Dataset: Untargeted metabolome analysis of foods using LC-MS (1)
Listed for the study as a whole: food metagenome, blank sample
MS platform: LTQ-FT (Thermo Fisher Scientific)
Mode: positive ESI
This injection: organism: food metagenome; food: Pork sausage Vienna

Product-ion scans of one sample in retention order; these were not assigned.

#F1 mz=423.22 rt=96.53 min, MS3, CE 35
tall (above 20% of base peak) at m/z 172.925	325.338	353.342.
medium (5-20%) at m/z 154.920	181.272	204.455	367.538.

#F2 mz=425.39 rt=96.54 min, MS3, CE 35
tall (above 20% of base peak) at m/z 323.210.
medium (5-20%) at m/z 165.149	305.574.
short (below 5%) at m/z 125.118	136.972	138.838.

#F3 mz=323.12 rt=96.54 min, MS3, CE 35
tall (above 20% of base peak) at m/z 235.163.

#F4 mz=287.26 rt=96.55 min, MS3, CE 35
tall (above 20% of base peak) at m/z 135.021	160.963	175.055	241.351	257.293.
medium (5-20%) at m/z 132.940	144.967	146.981	148.760	162.749	169.180	189.082	191.089	203.113	223.223	259.219	268.616	269.235.

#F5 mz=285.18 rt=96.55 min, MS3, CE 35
tall (above 20% of base peak) at m/z 161.101	185.134	186.983	257.221	267.138.
medium (5-20%) at m/z 97.229	170.991	172.831	176.959	210.972	212.967	237.314	241.168	255.146.
short (below 5%) at m/z 124.859	135.081	197.249	209.434.

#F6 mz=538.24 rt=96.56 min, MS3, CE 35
tall (above 20% of base peak) at m/z 416.220	425.316	453.271	510.261.
medium (5-20%) at m/z 192.119	255.148	331.201	385.296	397.283	407.168	427.253	435.280	520.270.
short (below 5%) at m/z 303.121	336.341	362.387	364.379	390.264.

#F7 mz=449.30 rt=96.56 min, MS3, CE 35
tall (above 20% of base peak) at m/z 252.119	293.472	405.732	406.435	431.534.
medium (5-20%) at m/z 155.080	181.927	292.343	295.350	308.189.
short (below 5%) at m/z 236.877	265.975	351.332.

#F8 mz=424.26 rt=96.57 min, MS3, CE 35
tall (above 20% of base peak) at m/z 116.186	153.859	154.878	172.884	284.118.
medium (5-20%) at m/z 174.300	352.927	368.417.

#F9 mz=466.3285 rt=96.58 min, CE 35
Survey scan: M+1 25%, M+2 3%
tall (above 20% of base peak) at m/z 423.240	448.332.

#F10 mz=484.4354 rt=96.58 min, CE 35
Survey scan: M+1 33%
tall (above 20% of base peak) at m/z 425.385.
medium (5-20%) at m/z 304.976	323.107.
short (below 5%) at m/z 341.396.

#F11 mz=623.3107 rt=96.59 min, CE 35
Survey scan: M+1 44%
tall (above 20% of base peak) at m/z 538.252.

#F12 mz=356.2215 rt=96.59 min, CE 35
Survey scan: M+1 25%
tall (above 20% of base peak) at m/z 134.996	234.261	285.197	287.183.
medium (5-20%) at m/z 161.007	173.079	175.124	186.978	237.094	257.136	267.215.
short (below 5%) at m/z 145.103	149.003	157.044	158.991.
